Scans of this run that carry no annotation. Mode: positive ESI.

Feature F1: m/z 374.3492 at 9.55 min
49.945 <0.29>; 124.045 <0.30>; 132.094 <0.20>; 135.121 <0.25>; 148.114 <0.18>; 150.090 <1.00>; 151.096 <0.38>; 177.168 <0.20>; 179.141 <0.24>; 189.144 <0.18>; 196.119 <0.22>; 202.135 <0.27>; 205.023 <0.20>; 207.148 <0.26>; 212.145 <0.17>; 247.177 <0.24>; 263.148 <0.28>; 275.170 <0.20>; 277.171 <0.28>; 287.227 <0.22>; 301.134 <0.17>; 305.165 <0.20>; 317.210 <0.28>; 319.215 <0.22>; 330.823 <0.17>; 346.257 <0.21>; 355.225 <0.45>; 372.225 <0.24>

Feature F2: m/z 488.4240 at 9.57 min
107.974 <0.46>; 136.085 <0.53>; 137.136 <0.44>; 193.085 <0.45>; 218.915 <0.41>; 219.107 <0.48>; 235.136 <0.50>; 255.284 <0.59>; 263.174 <0.55>; 265.143 <0.52>; 277.104 <0.60>; 307.121 <0.52>; 333.274 <0.43>; 336.155 <0.52>; 384.349 <0.44>; 429.360 <0.50>; 431.270 <0.43>; 443.321 <0.46>; 447.398 <0.56>; 455.768 <0.47>; 471.296 <0.51>; 474.200 <0.43>; 480.505 <0.49>; 485.393 <1.00>; 485.456 <0.47>; 486.406 <0.45>; 486.495 <0.72>; 486.524 <0.46>

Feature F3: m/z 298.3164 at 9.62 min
99.098 <0.68>; 107.088 <0.70>; 119.089 <0.64>; 137.094 <0.68>; 178.130 <0.70>; 186.126 <0.89>; 201.023 <0.34>; 218.232 <0.27>; 221.152 <0.55>; 229.141 <0.52>; 253.167 <0.29>; 280.300 <1.00>; 282.209 <0.48>

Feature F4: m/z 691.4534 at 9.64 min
165.093 <0.23>; 193.087 <0.25>; 205.099 <0.22>; 210.086 <0.23>; 214.112 <0.23>; 216.919 <0.25>; 226.956 <0.47>; 233.077 <0.50>; 235.121 <0.22>; 251.090 <0.33>; 252.093 <0.36>; 325.163 <0.49>; 326.165 <0.44>; 327.183 <0.25>; 380.247 <0.25>; 431.398 <0.24>; 433.252 <0.24>; 453.526 <0.38>; 520.181 <0.23>; 597.815 <0.28>; 621.425 <0.31>; 631.416 <0.51>; 654.904 <0.29>; 661.440 <0.24>; 665.891 <0.23>; 687.485 <0.47>; 688.475 <1.00>; 689.481 <0.30>

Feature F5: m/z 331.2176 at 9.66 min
101.061 <0.21>; 109.098 <0.53>; 119.090 <1.00>; 121.066 <0.46>; 123.080 <0.17>; 173.132 <0.59>; 201.142 <0.49>; 215.063 <0.47>; 228.139 <0.54>; 229.111 <0.61>; 233.087 <0.53>; 237.084 <0.43>; 264.275 <0.40>; 274.180 <0.53>; 329.202 <0.44>

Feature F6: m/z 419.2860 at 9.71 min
134.103 <0.61>; 142.060 <0.57>; 155.070 <0.59>; 161.138 <0.61>; 190.032 <0.55>; 193.085 <0.54>; 212.136 <0.74>; 233.083 <0.50>; 275.166 <0.50>; 280.167 <0.59>; 281.144 <0.51>; 291.224 <0.53>; 294.177 <0.50>; 319.130 <0.49>; 331.152 <0.61>; 333.208 <0.61>; 337.195 <0.55>; 341.293 <0.63>; 346.171 <0.66>; 347.190 <0.57>; 361.135 <0.50>; 361.195 <0.58>; 361.278 <0.86>; 373.158 <0.53>; 402.307 <0.57>; 416.307 <0.53>; 417.181 <1.00>; 417.293 <0.81>

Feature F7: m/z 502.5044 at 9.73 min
119.051 <1.00>; 133.088 <0.51>; 150.067 <0.46>; 164.922 <0.44>; 226.120 <0.45>; 226.953 <0.71>; 233.116 <0.48>; 266.152 <0.48>; 284.169 <0.49>; 292.224 <0.48>; 302.939 <0.51>; 315.143 <0.53>; 322.216 <0.55>; 367.162 <0.45>; 375.319 <0.47>; 377.949 <0.56>; 378.259 <0.51>; 393.178 <0.61>; 399.291 <0.59>; 415.379 <0.48>; 445.368 <0.66>; 457.396 <0.44>; 459.348 <0.44>; 483.406 <0.51>; 485.403 <0.46>; 499.407 <0.49>; 500.351 <0.46>; 500.514 <0.44>

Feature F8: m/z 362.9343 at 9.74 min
115.037 <0.18>; 126.079 <0.19>; 137.055 <0.15>; 137.137 <0.25>; 139.071 <0.19>; 147.120 <0.23>; 158.962 <0.29>; 163.978 <0.16>; 164.055 <0.17>; 184.020 <0.15>; 185.139 <0.16>; 195.089 <0.15>; 207.088 <0.15>; 223.093 <0.17>; 226.944 <0.29>; 237.103 <0.15>; 288.138 <0.15>; 303.171 <0.18>; 305.150 <0.18>; 340.386 <0.15>; 345.213 <0.17>; 360.224 <0.18>; 360.318 <0.17>; 360.362 <0.26>; 360.810 <0.17>; 361.182 <0.47>; 361.231 <0.45>; 361.263 <1.00>

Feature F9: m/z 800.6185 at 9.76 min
121.061 <0.21>; 133.093 <0.26>; 137.137 <0.23>; 153.123 <0.21>; 158.960 <0.33>; 181.190 <0.27>; 185.077 <0.20>; 193.126 <0.24>; 205.159 <0.26>; 215.109 <0.21>; 226.953 <0.33>; 327.097 <0.22>; 329.250 <0.22>; 334.249 <0.21>; 362.934 <0.32>; 365.193 <0.23>; 391.247 <0.28>; 395.906 <0.25>; 466.469 <0.22>; 466.530 <1.00>; 466.830 <0.28>; 467.532 <0.41>; 504.540 <0.24>; 518.667 <0.28>; 557.422 <0.22>; 567.423 <0.23>; 582.456 <0.21>; 657.449 <0.22>

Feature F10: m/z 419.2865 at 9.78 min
104.994 <0.53>; 137.055 <0.57>; 149.026 <0.73>; 151.875 <0.44>; 161.098 <0.45>; 162.065 <0.48>; 176.120 <0.56>; 181.089 <0.48>; 191.189 <0.55>; 193.082 <0.78>; 207.134 <0.52>; 221.082 <0.51>; 225.110 <0.52>; 229.120 <0.52>; 243.138 <0.55>; 263.163 <0.57>; 265.105 <0.51>; 275.163 <0.48>; 303.172 <0.60>; 321.253 <0.51>; 333.207 <0.70>; 349.200 <0.58>; 361.216 <0.66>; 399.204 <0.57>; 401.306 <0.55>; 405.171 <0.66>; 417.252 <0.86>; 417.368 <1.00>

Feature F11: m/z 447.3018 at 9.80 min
101.059 <0.12>; 106.951 <0.11>; 123.120 <0.09>; 175.034 <0.09>; 181.081 <0.10>; 245.151 <0.09>; 275.170 <0.15>; 289.177 <0.10>; 293.147 <0.10>; 295.148 <0.09>; 303.196 <0.10>; 319.202 <0.10>; 347.184 <0.11>; 361.272 <0.12>; 377.227 <0.09>; 378.136 <0.10>; 389.179 <0.09>; 389.309 <0.09>; 390.302 <0.16>; 391.003 <0.10>; 401.219 <0.10>; 407.310 <0.09>; 433.212 <0.10>; 444.502 <0.10>; 445.267 <0.13>; 445.313 <0.17>; 445.369 <0.43>; 447.297 <1.00>

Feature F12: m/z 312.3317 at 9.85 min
58.042 <0.92>; 97.064 <0.92>; 125.093 <1.00>; 140.153 <0.82>; 165.160 <0.74>; 228.242 <0.58>; 238.125 <0.66>; 267.046 <0.50>; 268.261 <1.00>

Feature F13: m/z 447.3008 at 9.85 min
107.967 <0.25>; 111.120 <0.26>; 119.090 <0.24>; 124.091 <0.33>; 135.117 <0.23>; 184.882 <0.24>; 189.098 <0.27>; 193.087 <0.28>; 202.010 <0.28>; 203.098 <0.25>; 210.982 <0.26>; 223.090 <0.23>; 236.104 <0.27>; 249.118 <0.30>; 273.110 <0.25>; 277.145 <0.27>; 283.201 <0.26>; 295.189 <0.24>; 305.114 <0.30>; 333.111 <0.28>; 343.223 <0.30>; 346.157 <0.27>; 395.341 <0.29>; 399.231 <0.23>; 405.172 <0.25>; 445.281 <0.90>; 445.335 <0.87>; 445.364 <1.00>

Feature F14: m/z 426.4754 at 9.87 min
109.098 <0.28>; 115.076 <0.26>; 127.080 <0.28>; 127.109 <0.30>; 149.162 <0.33>; 164.124 <0.31>; 164.920 <0.29>; 173.124 <0.26>; 192.195 <0.31>; 198.221 <0.74>; 202.215 <0.56>; 209.058 <0.30>; 212.243 <0.26>; 216.062 <0.28>; 226.250 <1.00>; 266.065 <0.32>; 268.088 <0.31>; 282.320 <0.28>; 291.120 <0.27>; 297.323 <0.26>; 304.066 <0.32>; 350.194 <0.26>; 359.268 <0.30>; 379.216 <0.29>; 408.459 <0.27>; 409.447 <0.52>; 409.477 <0.34>; 424.451 <0.28>

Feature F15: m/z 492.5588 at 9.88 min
55.995 <0.59>; 109.098 <0.53>; 121.064 <0.59>; 177.093 <0.60>; 184.882 <0.61>; 187.151 <0.52>; 211.129 <0.49>; 221.189 <0.49>; 223.099 <0.49>; 235.063 <0.59>; 243.176 <0.53>; 243.287 <0.67>; 270.313 <1.00>; 281.171 <0.60>; 305.181 <0.49>; 311.068 <0.55>; 335.181 <0.53>; 337.152 <0.54>; 393.285 <0.59>; 422.336 <0.55>; 433.277 <0.48>; 445.274 <0.51>; 454.833 <0.53>; 489.352 <0.81>; 489.434 <0.59>; 490.318 <0.79>; 490.422 <0.68>; 490.533 <0.72>

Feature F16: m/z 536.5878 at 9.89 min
71.009 <0.25>; 111.119 <0.38>; 180.070 <0.26>; 193.184 <0.25>; 231.062 <0.24>; 254.284 <0.30>; 270.309 <0.25>; 282.317 <0.72>; 284.301 <0.38>; 286.314 <0.46>; 306.320 <0.27>; 361.215 <0.24>; 377.269 <0.29>; 396.251 <0.30>; 417.279 <0.24>; 420.240 <0.25>; 445.262 <0.25>; 492.549 <1.00>; 493.553 <0.53>; 494.571 <0.58>; 520.546 <0.35>; 532.883 <0.28>; 533.333 <0.29>; 534.308 <0.28>; 534.350 <0.55>; 534.385 <0.33>; 534.469 <0.34>; 534.833 <0.28>

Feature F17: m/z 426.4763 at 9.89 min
96.088 <0.46>; 123.115 <0.55>; 137.137 <0.46>; 141.090 <0.58>; 143.156 <0.54>; 149.043 <0.58>; 185.890 <0.59>; 199.226 <0.59>; 207.097 <0.46>; 212.232 <0.54>; 215.016 <0.53>; 219.104 <0.58>; 225.113 <0.54>; 226.252 <1.00>; 230.249 <0.46>; 231.068 <0.65>; 231.252 <0.47>; 254.294 <0.53>; 255.119 <0.47>; 258.283 <0.46>; 263.116 <0.60>; 275.167 <0.54>; 285.180 <0.51>; 341.213 <0.46>; 357.146 <0.57>; 408.461 <0.88>; 423.347 <0.63>; 424.236 <0.47>

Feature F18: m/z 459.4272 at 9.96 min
110.057 <0.37>; 121.096 <0.40>; 128.161 <0.50>; 134.077 <0.39>; 149.106 <0.37>; 151.149 <0.38>; 163.110 <0.41>; 173.077 <0.36>; 178.141 <0.35>; 193.087 <0.36>; 198.950 <0.37>; 247.202 <0.45>; 249.102 <0.36>; 249.148 <0.37>; 252.879 <0.35>; 263.128 <0.37>; 303.168 <0.37>; 307.215 <0.35>; 325.084 <0.35>; 361.286 <0.35>; 375.249 <0.41>; 401.194 <0.39>; 403.283 <0.57>; 457.207 <0.49>; 457.253 <0.71>; 457.286 <0.55>; 457.327 <0.43>; 457.402 <1.00>

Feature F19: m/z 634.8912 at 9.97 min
137.097 <0.22>; 149.108 <0.24>; 158.964 <0.71>; 165.091 <0.23>; 169.052 <0.24>; 192.079 <0.20>; 224.248 <0.27>; 226.951 <1.00>; 231.043 <0.24>; 271.117 <0.23>; 273.182 <0.24>; 278.145 <0.24>; 278.192 <0.19>; 302.870 <0.24>; 325.178 <0.22>; 335.235 <0.19>; 352.899 <0.24>; 357.287 <0.20>; 367.200 <0.21>; 409.296 <0.19>; 418.401 <0.22>; 466.533 <0.38>; 521.399 <0.20>; 570.539 <0.20>; 631.484 <0.55>; 631.529 <0.27>; 632.488 <0.20>; 634.885 <0.20>

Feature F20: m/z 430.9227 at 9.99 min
135.045 <0.43>; 145.099 <0.41>; 151.147 <0.44>; 158.964 <0.89>; 159.101 <0.37>; 159.969 <0.49>; 189.016 <0.43>; 191.183 <0.54>; 219.101 <0.50>; 226.953 <0.91>; 227.259 <0.51>; 236.138 <0.44>; 249.118 <0.50>; 253.136 <0.41>; 268.296 <0.40>; 271.104 <0.57>; 295.118 <0.37>; 319.158 <0.37>; 361.165 <0.54>; 362.286 <0.38>; 363.173 <0.39>; 406.362 <0.52>; 417.311 <0.40>; 428.320 <0.43>; 429.164 <0.38>; 429.239 <0.50>; 429.274 <1.00>; 429.336 <0.71>

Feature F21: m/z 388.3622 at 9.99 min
110.109 <0.82>; 121.096 <0.84>; 123.040 <0.81>; 139.931 <0.65>; 160.934 <0.56>; 163.067 <0.69>; 182.898 <0.77>; 193.084 <0.74>; 201.109 <0.63>; 205.074 <0.81>; 209.069 <0.63>; 221.120 <0.71>; 237.152 <0.79>; 252.884 <0.61>; 253.003 <0.61>; 255.052 <0.74>; 275.170 <0.58>; 291.184 <0.65>; 298.793 <0.81>; 319.084 <0.61>; 319.183 <0.61>; 320.295 <0.74>; 331.240 <0.68>; 333.285 <1.00>; 345.243 <0.65>; 347.183 <0.66>; 385.266 <0.58>; 386.197 <0.89>

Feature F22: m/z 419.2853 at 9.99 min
98.855 <0.43>; 121.066 <0.81>; 123.102 <0.48>; 125.100 <0.48>; 149.091 <0.50>; 151.147 <0.44>; 155.065 <0.55>; 177.091 <0.40>; 219.133 <0.47>; 221.129 <0.45>; 249.108 <0.44>; 254.137 <0.44>; 265.182 <0.52>; 272.173 <0.47>; 307.217 <0.45>; 329.860 <0.40>; 333.205 <0.45>; 335.673 <0.53>; 360.247 <0.40>; 361.180 <0.47>; 362.176 <0.44>; 370.051 <0.45>; 373.224 <0.50>; 415.034 <0.47>; 417.251 <0.40>; 417.270 <0.78>; 417.293 <1.00>; 417.356 <0.92>

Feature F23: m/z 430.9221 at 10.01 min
132.966 <0.15>; 158.962 <1.00>; 165.053 <0.14>; 166.010 <0.14>; 168.048 <0.18>; 184.890 <0.15>; 193.079 <0.28>; 194.078 <0.15>; 217.034 <0.17>; 226.953 <0.48>; 232.097 <0.15>; 235.240 <0.22>; 248.129 <0.16>; 249.124 <0.24>; 263.160 <0.15>; 289.123 <0.14>; 314.270 <0.16>; 319.201 <0.15>; 333.203 <0.20>; 335.235 <0.16>; 371.339 <0.19>; 373.218 <0.14>; 389.242 <0.14>; 393.253 <0.19>; 403.970 <0.14>; 415.285 <0.15>; 428.468 <0.16>; 429.172 <0.15>

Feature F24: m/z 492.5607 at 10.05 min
106.949 <0.53>; 111.009 <0.74>; 123.040 <0.52>; 167.076 <0.52>; 172.107 <0.51>; 178.104 <0.89>; 193.087 <0.55>; 219.095 <0.53>; 229.087 <0.53>; 230.925 <0.60>; 231.073 <0.56>; 242.283 <0.71>; 258.279 <0.62>; 268.307 <0.82>; 276.707 <0.52>; 346.212 <0.52>; 347.263 <0.51>; 355.664 <0.61>; 377.191 <0.59>; 419.314 <0.75>; 433.281 <0.53>; 443.063 <0.60>; 454.519 <0.58>; 464.669 <0.51>; 478.530 <0.54>; 489.356 <0.58>; 490.437 <1.00>; 490.529 <0.69>

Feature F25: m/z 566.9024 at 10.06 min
90.978 <0.14>; 111.115 <0.13>; 158.967 <0.54>; 179.147 <0.13>; 195.100 <0.14>; 226.953 <1.00>; 227.959 <0.14>; 228.960 <0.24>; 229.063 <0.14>; 241.273 <0.14>; 254.287 <0.32>; 282.318 <0.33>; 294.139 <0.13>; 309.203 <0.14>; 310.310 <0.13>; 312.315 <0.15>; 337.126 <0.13>; 379.215 <0.14>; 441.318 <0.14>; 465.519 <0.13>; 508.352 <0.15>; 510.547 <0.15>; 520.589 <0.43>; 520.985 <0.13>; 563.368 <0.32>; 563.409 <0.13>; 564.213 <0.13>; 564.385 <0.56>

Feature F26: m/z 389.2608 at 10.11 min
121.099 <0.55>; 123.042 <0.55>; 149.023 <0.72>; 171.049 <0.58>; 175.076 <0.65>; 182.965 <0.55>; 215.118 <0.54>; 237.112 <0.66>; 238.195 <0.72>; 247.086 <0.74>; 250.152 <0.55>; 253.088 <0.69>; 277.147 <0.83>; 289.163 <0.62>; 291.228 <0.55>; 292.091 <0.75>; 301.180 <0.57>; 311.177 <0.60>; 323.146 <0.55>; 329.181 <0.55>; 331.195 <0.58>; 333.172 <0.75>; 340.305 <0.55>; 359.888 <0.95>; 369.236 <0.58>; 371.143 <0.57>; 387.166 <0.54>; 387.241 <1.00>

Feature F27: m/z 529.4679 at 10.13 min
97.099 <0.14>; 133.102 <0.14>; 147.042 <0.15>; 155.105 <0.15>; 165.091 <0.15>; 172.112 <0.13>; 193.126 <0.13>; 207.134 <0.13>; 226.947 <0.25>; 255.055 <0.13>; 277.999 <0.14>; 284.337 <0.15>; 308.196 <0.14>; 319.247 <0.15>; 329.062 <0.17>; 361.237 <0.14>; 417.299 <0.16>; 438.329 <0.15>; 443.385 <0.14>; 461.386 <0.13>; 477.003 <0.17>; 485.381 <0.17>; 491.345 <0.14>; 509.757 <0.14>; 527.287 <0.16>; 527.445 <1.00>; 527.498 <0.13>; 527.532 <0.16>

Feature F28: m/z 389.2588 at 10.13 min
123.111 <0.55>; 124.120 <0.70>; 145.106 <0.59>; 151.037 <0.63>; 161.055 <0.47>; 179.143 <0.62>; 189.984 <0.49>; 193.080 <0.90>; 200.914 <0.54>; 233.147 <0.53>; 238.112 <0.45>; 242.096 <0.53>; 247.142 <0.49>; 249.117 <0.53>; 251.981 <0.59>; 263.160 <0.45>; 283.157 <0.64>; 301.203 <0.49>; 319.194 <0.50>; 331.191 <0.61>; 333.256 <0.58>; 335.199 <0.57>; 341.198 <0.61>; 343.213 <0.47>; 364.220 <0.54>; 387.175 <0.53>; 387.233 <1.00>; 387.320 <0.64>

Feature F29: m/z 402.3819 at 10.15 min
97.107 <0.14>; 105.070 <0.14>; 120.082 <0.18>; 121.108 <0.21>; 132.079 <0.36>; 133.070 <0.16>; 133.088 <0.29>; 135.084 <0.15>; 149.130 <0.14>; 150.091 <1.00>; 151.092 <0.33>; 154.090 <0.15>; 168.117 <0.16>; 184.068 <0.17>; 189.108 <0.16>; 206.985 <0.14>; 209.083 <0.14>; 211.100 <0.17>; 233.123 <0.13>; 257.128 <0.14>; 267.094 <0.16>; 290.322 <0.13>; 298.308 <0.16>; 303.244 <0.16>; 313.197 <0.14>; 320.229 <0.16>; 347.257 <0.15>; 400.202 <0.14>

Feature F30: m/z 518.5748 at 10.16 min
75.094 <0.38>; 97.070 <0.30>; 148.053 <0.27>; 157.091 <0.30>; 158.960 <0.30>; 160.134 <0.36>; 193.848 <0.31>; 207.208 <0.28>; 236.056 <0.27>; 250.268 <0.30>; 315.033 <0.28>; 337.272 <0.33>; 373.374 <0.29>; 379.176 <0.34>; 418.190 <0.27>; 418.340 <0.29>; 429.371 <0.28>; 447.014 <0.27>; 455.385 <0.27>; 461.359 <0.28>; 462.364 <0.27>; 473.298 <0.27>; 515.295 <0.29>; 515.441 <0.77>; 515.540 <0.36>; 516.408 <0.33>; 516.453 <1.00>; 516.547 <0.52>

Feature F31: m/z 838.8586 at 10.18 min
130.156 <0.20>; 158.969 <0.17>; 166.917 <0.21>; 180.056 <0.17>; 225.992 <0.17>; 226.954 <1.00>; 256.115 <0.19>; 274.144 <0.18>; 347.874 <0.19>; 362.925 <0.52>; 406.948 <0.19>; 407.201 <0.17>; 430.913 <0.47>; 431.917 <0.38>; 489.226 <0.25>; 494.566 <0.95>; 494.780 <0.18>; 495.046 <0.19>; 495.569 <0.67>; 498.910 <0.34>; 595.085 <0.18>; 613.840 <0.17>; 634.886 <0.18>; 648.483 <0.21>; 658.598 <0.17>; 703.468 <0.17>; 835.547 <0.22>; 836.527 <0.19>

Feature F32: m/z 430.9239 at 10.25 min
50.903 <0.14>; 97.099 <0.14>; 134.040 <0.13>; 153.091 <0.12>; 158.964 <0.86>; 165.086 <0.23>; 189.128 <0.13>; 193.087 <0.16>; 205.122 <0.14>; 207.145 <0.13>; 226.950 <1.00>; 302.205 <0.14>; 307.745 <0.13>; 318.220 <0.15>; 319.190 <0.13>; 320.220 <0.13>; 361.272 <0.13>; 361.331 <0.15>; 363.172 <0.13>; 364.205 <0.12>; 368.257 <0.12>; 369.286 <0.22>; 375.242 <0.13>; 429.165 <0.15>; 429.215 <0.15>; 429.254 <0.20>; 429.301 <0.23>; 429.378 <0.28>

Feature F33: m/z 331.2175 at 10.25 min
121.972 <0.61>; 124.107 <0.81>; 127.107 <0.74>; 140.044 <0.32>; 175.028 <1.00>; 176.831 <0.81>; 184.103 <0.61>; 189.129 <0.56>; 193.103 <0.86>; 197.112 <0.61>; 210.773 <0.56>; 249.158 <0.82>; 274.150 <0.82>; 290.227 <0.63>; 316.129 <0.68>; 319.087 <0.44>; 329.188 <0.46>

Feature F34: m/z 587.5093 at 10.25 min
115.076 <0.12>; 123.113 <0.10>; 133.095 <0.13>; 144.072 <0.12>; 151.120 <0.11>; 177.088 <0.11>; 179.066 <0.11>; 181.083 <0.11>; 193.090 <0.11>; 210.118 <0.10>; 226.951 <0.11>; 251.124 <0.20>; 254.115 <0.10>; 264.949 <0.11>; 270.989 <0.12>; 287.163 <0.10>; 307.152 <0.12>; 331.206 <0.11>; 375.322 <0.11>; 473.393 <0.10>; 499.408 <0.11>; 499.488 <0.16>; 502.495 <0.11>; 528.461 <0.13>; 569.488 <0.16>; 585.469 <0.35>; 585.480 <0.38>; 587.501 <1.00>

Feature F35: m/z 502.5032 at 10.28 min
123.045 <0.22>; 125.104 <0.25>; 158.960 <0.24>; 172.115 <0.25>; 200.119 <0.23>; 205.114 <0.29>; 207.059 <0.24>; 221.117 <0.21>; 242.933 <0.29>; 277.134 <0.25>; 286.034 <0.22>; 291.126 <0.22>; 296.986 <0.27>; 320.864 <0.21>; 348.278 <0.22>; 352.364 <0.23>; 363.214 <0.26>; 368.395 <0.23>; 389.257 <0.23>; 434.301 <0.22>; 437.227 <0.23>; 443.283 <0.24>; 457.258 <0.23>; 485.381 <0.45>; 499.444 <0.23>; 500.302 <0.22>; 500.453 <0.39>; 500.520 <1.00>

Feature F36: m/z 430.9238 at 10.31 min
109.100 <0.16>; 122.073 <0.15>; 133.097 <0.15>; 135.112 <0.15>; 139.073 <0.15>; 158.964 <1.00>; 159.971 <0.19>; 163.108 <0.25>; 164.917 <0.16>; 165.090 <0.29>; 177.091 <0.24>; 191.106 <0.40>; 192.112 <0.17>; 205.118 <0.16>; 219.138 <0.16>; 226.949 <0.27>; 235.129 <0.18>; 261.195 <0.15>; 263.164 <0.16>; 289.228 <0.18>; 343.262 <0.15>; 357.205 <0.15>; 375.211 <0.17>; 387.235 <0.15>; 387.287 <0.16>; 415.322 <0.16>; 429.282 <0.38>; 429.309 <0.27>

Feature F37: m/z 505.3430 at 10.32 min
123.115 <0.10>; 151.145 <0.10>; 153.094 <0.14>; 240.002 <0.11>; 242.279 <0.10>; 249.174 <0.17>; 267.085 <0.10>; 277.140 <0.10>; 336.815 <0.10>; 346.813 <0.09>; 433.265 <0.13>; 443.258 <0.13>; 443.349 <0.15>; 446.379 <0.09>; 457.281 <0.11>; 461.214 <0.10>; 464.181 <0.09>; 485.404 <0.11>; 502.315 <0.12>; 502.372 <0.10>; 502.412 <0.18>; 502.459 <0.15>; 503.279 <0.26>; 503.320 <0.20>; 503.400 <0.41>; 503.469 <0.12>; 503.542 <0.12>; 505.336 <1.00>

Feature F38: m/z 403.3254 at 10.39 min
155.114 <0.44>; 191.084 <0.41>; 215.123 <0.40>; 229.074 <0.48>; 229.105 <0.39>; 247.204 <0.48>; 277.144 <0.50>; 279.118 <0.45>; 289.108 <0.44>; 291.162 <0.49>; 293.150 <0.47>; 304.173 <0.61>; 307.162 <0.47>; 313.203 <0.42>; 325.338 <0.41>; 331.204 <0.58>; 334.275 <0.48>; 343.229 <0.46>; 345.194 <0.46>; 346.242 <0.49>; 347.182 <0.51>; 348.188 <0.49>; 359.253 <0.55>; 359.294 <0.52>; 365.204 <0.39>; 386.207 <0.39>; 387.248 <0.45>; 388.232 <1.00>

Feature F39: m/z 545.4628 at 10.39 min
75.075 <0.25>; 214.115 <0.23>; 226.948 <0.24>; 255.124 <0.23>; 270.851 <0.27>; 305.208 <0.22>; 307.113 <0.22>; 307.141 <0.21>; 333.195 <0.26>; 335.184 <0.25>; 352.229 <0.29>; 362.239 <0.21>; 371.284 <0.22>; 389.217 <0.21>; 394.200 <0.25>; 456.246 <0.21>; 457.434 <0.22>; 485.386 <0.26>; 487.369 <0.39>; 499.435 <0.23>; 529.450 <0.28>; 542.125 <0.54>; 543.119 <0.76>; 543.313 <0.40>; 543.368 <0.44>; 543.444 <0.77>; 543.459 <1.00>; 543.473 <0.78>

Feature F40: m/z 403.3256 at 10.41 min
125.057 <0.50>; 136.115 <0.65>; 163.074 <0.63>; 187.055 <0.55>; 208.106 <0.54>; 223.092 <0.58>; 224.092 <0.55>; 251.147 <0.65>; 256.057 <0.49>; 261.110 <0.49>; 273.168 <0.66>; 279.155 <0.57>; 283.270 <0.62>; 287.139 <0.59>; 291.241 <0.71>; 309.167 <0.71>; 331.207 <1.00>; 333.223 <0.57>; 343.218 <0.58>; 345.243 <0.65>; 346.219 <0.58>; 347.249 <0.55>; 387.194 <0.66>; 388.264 <0.62>; 389.221 <0.49>; 401.186 <0.49>; 401.218 <0.54>; 401.280 <0.50>

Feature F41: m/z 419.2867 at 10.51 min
109.102 <0.51>; 121.066 <0.45>; 123.102 <0.57>; 139.043 <0.45>; 139.111 <0.55>; 149.138 <0.40>; 158.964 <0.49>; 169.048 <0.53>; 193.073 <0.47>; 209.156 <0.46>; 216.932 <0.53>; 245.144 <0.45>; 250.209 <0.47>; 285.217 <0.42>; 305.209 <0.45>; 320.187 <0.43>; 331.297 <0.46>; 335.196 <0.42>; 359.221 <0.43>; 359.253 <0.69>; 362.259 <0.42>; 363.188 <0.55>; 399.272 <0.45>; 416.418 <0.44>; 417.190 <0.51>; 417.240 <1.00>; 417.274 <0.55>; 417.759 <0.45>

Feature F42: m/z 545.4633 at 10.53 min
122.104 <0.37>; 158.979 <0.38>; 203.027 <0.26>; 226.952 <0.42>; 257.959 <0.30>; 258.276 <0.25>; 259.858 <0.26>; 303.192 <0.35>; 307.194 <0.31>; 320.237 <0.27>; 337.130 <0.25>; 342.177 <0.26>; 343.139 <0.27>; 343.226 <0.25>; 376.670 <0.28>; 379.239 <0.26>; 389.175 <0.33>; 415.352 <0.37>; 418.369 <0.27>; 433.385 <0.26>; 483.452 <0.41>; 485.389 <0.39>; 487.387 <0.31>; 531.565 <0.32>; 543.331 <0.48>; 543.364 <0.25>; 543.444 <0.73>; 543.461 <1.00>

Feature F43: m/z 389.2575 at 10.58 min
107.968 <0.36>; 123.078 <0.37>; 131.087 <0.43>; 177.083 <0.36>; 178.987 <0.37>; 188.994 <0.44>; 190.963 <0.37>; 192.010 <0.44>; 193.084 <0.53>; 196.111 <0.41>; 197.140 <0.39>; 233.154 <0.37>; 235.139 <0.39>; 237.109 <0.47>; 237.140 <0.45>; 257.078 <0.40>; 277.151 <1.00>; 317.142 <0.37>; 331.225 <0.48>; 333.175 <0.61>; 340.261 <0.43>; 341.205 <0.37>; 348.360 <0.36>; 371.189 <0.45>; 373.205 <0.38>; 387.198 <0.69>; 387.242 <0.82>; 387.280 <0.46>

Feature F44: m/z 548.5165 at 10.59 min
123.120 <0.45>; 145.098 <0.51>; 149.133 <0.69>; 159.119 <0.36>; 165.081 <0.45>; 167.105 <0.37>; 171.174 <0.36>; 173.135 <0.48>; 174.134 <0.39>; 205.202 <0.36>; 207.128 <0.36>; 220.207 <0.36>; 238.967 <0.39>; 245.207 <0.39>; 257.224 <1.00>; 257.266 <0.56>; 274.255 <0.76>; 275.232 <0.68>; 292.258 <0.48>; 307.191 <0.36>; 317.674 <0.42>; 375.319 <0.39>; 421.326 <0.41>; 545.382 <0.61>; 545.453 <0.57>; 545.563 <0.39>; 546.443 <0.74>; 546.554 <0.47>

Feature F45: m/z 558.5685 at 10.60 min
94.062 <0.53>; 123.082 <0.42>; 123.122 <0.55>; 158.964 <0.42>; 216.922 <0.81>; 221.124 <0.42>; 226.953 <1.00>; 263.169 <0.57>; 268.962 <0.44>; 284.284 <0.46>; 287.076 <0.42>; 303.116 <0.47>; 331.265 <0.45>; 355.139 <0.44>; 468.354 <0.44>; 488.393 <0.50>; 499.368 <0.62>; 499.444 <0.47>; 501.451 <0.55>; 531.482 <0.42>; 541.414 <0.45>; 554.030 <0.44>; 555.390 <0.95>; 555.436 <0.69>; 555.467 <0.70>; 555.507 <0.47>; 556.448 <0.42>; 556.481 <0.85>

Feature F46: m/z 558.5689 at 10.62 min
118.123 <0.56>; 158.970 <0.55>; 164.835 <0.58>; 169.048 <0.65>; 193.078 <0.58>; 217.078 <0.76>; 226.957 <1.00>; 237.219 <0.58>; 253.148 <0.54>; 263.138 <0.54>; 301.216 <0.59>; 313.177 <0.58>; 315.280 <0.60>; 333.201 <0.64>; 333.281 <0.56>; 413.219 <0.55>; 445.353 <0.55>; 471.403 <0.61>; 497.417 <0.71>; 500.419 <0.64>; 501.393 <0.59>; 511.327 <0.55>; 525.866 <0.69>; 542.286 <0.59>; 555.163 <0.85>; 555.382 <0.59>; 555.472 <0.79>; 556.409 <0.83>

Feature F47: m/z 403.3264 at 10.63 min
99.045 <0.92>; 105.992 <0.60>; 109.102 <0.81>; 123.082 <0.76>; 127.037 <0.73>; 151.039 <0.81>; 179.101 <0.60>; 181.139 <0.74>; 183.065 <0.85>; 193.067 <0.69>; 194.084 <0.60>; 205.088 <0.65>; 207.091 <0.74>; 249.155 <0.90>; 255.160 <0.79>; 261.156 <0.69>; 275.151 <0.66>; 292.125 <0.63>; 317.208 <0.89>; 324.105 <0.65>; 327.194 <0.71>; 327.223 <0.73>; 331.207 <1.00>; 337.169 <0.66>; 347.302 <0.69>; 355.221 <0.65>; 384.337 <0.81>; 401.319 <0.68>

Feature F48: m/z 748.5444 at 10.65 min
117.091 <0.13>; 158.964 <0.23>; 164.092 <0.13>; 166.131 <0.14>; 193.192 <0.14>; 226.951 <0.37>; 228.202 <0.17>; 252.879 <0.17>; 263.205 <0.15>; 302.133 <0.13>; 321.150 <0.19>; 354.366 <0.13>; 403.289 <0.13>; 452.272 <0.14>; 479.004 <0.17>; 494.564 <1.00>; 495.574 <0.41>; 666.520 <0.16>; 679.500 <0.19>; 688.492 <0.25>; 688.575 <0.18>; 709.376 <0.29>; 710.381 <0.13>; 711.387 <0.18>; 745.542 <0.17>; 745.589 <0.14>; 746.569 <0.19>; 746.840 <0.42>

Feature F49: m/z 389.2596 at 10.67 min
124.084 <0.62>; 131.961 <0.82>; 136.104 <0.62>; 149.040 <0.65>; 163.079 <0.70>; 165.086 <0.71>; 166.077 <0.85>; 176.083 <0.73>; 179.781 <0.64>; 180.029 <0.61>; 203.103 <0.89>; 221.117 <0.65>; 251.126 <0.61>; 255.153 <0.61>; 271.113 <0.67>; 277.140 <0.67>; 297.147 <0.77>; 303.240 <0.71>; 304.159 <0.67>; 329.166 <1.00>; 331.197 <0.88>; 331.257 <0.83>; 333.172 <0.73>; 333.197 <0.73>; 336.293 <0.61>; 341.195 <0.99>; 345.235 <0.61>; 373.247 <0.68>

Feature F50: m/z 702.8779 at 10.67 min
110.104 <0.06>; 131.068 <0.06>; 138.059 <0.06>; 158.962 <0.07>; 207.879 <0.05>; 213.117 <0.06>; 226.951 <1.00>; 246.986 <0.06>; 281.047 <0.06>; 294.938 <0.07>; 304.205 <0.06>; 307.148 <0.06>; 308.898 <0.06>; 333.288 <0.06>; 349.192 <0.06>; 362.926 <0.19>; 364.915 <0.05>; 437.134 <0.06>; 457.442 <0.06>; 494.566 <0.08>; 627.978 <0.06>; 641.819 <0.07>; 685.399 <0.06>; 699.547 <0.08>; 699.585 <0.11>; 699.614 <0.12>; 700.556 <0.11>; 701.283 <0.06>

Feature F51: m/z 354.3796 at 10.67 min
93.068 <0.25>; 97.076 <0.26>; 102.092 <0.34>; 107.085 <0.27>; 109.096 <0.29>; 133.067 <0.35>; 135.121 <0.41>; 137.132 <0.38>; 139.115 <0.25>; 143.912 <0.25>; 158.091 <0.28>; 158.156 <0.45>; 163.112 <0.32>; 164.080 <0.38>; 173.103 <0.39>; 177.162 <0.33>; 185.117 <0.28>; 186.186 <0.28>; 197.884 <0.36>; 217.075 <0.30>; 241.131 <0.35>; 245.200 <0.26>; 268.162 <0.33>; 284.294 <0.36>; 289.187 <0.36>; 298.308 <0.25>; 351.797 <0.29>; 354.374 <1.00>

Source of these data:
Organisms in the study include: Acropora, Porites
Mass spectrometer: maXis
Study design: Coral holobionts on remote reef islands were sampled along transects across the interface with competing algae or other corals. Samples A to E run from coral, through the interaction zone, into the competitor. The study tests how self versus non-self interactions change the coral metabolome.
Extract: 70% methanol
Transect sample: D
Material: coral or algae tissue disc
Method: maXis qTOF positive mode
Setting: Vostok island
Data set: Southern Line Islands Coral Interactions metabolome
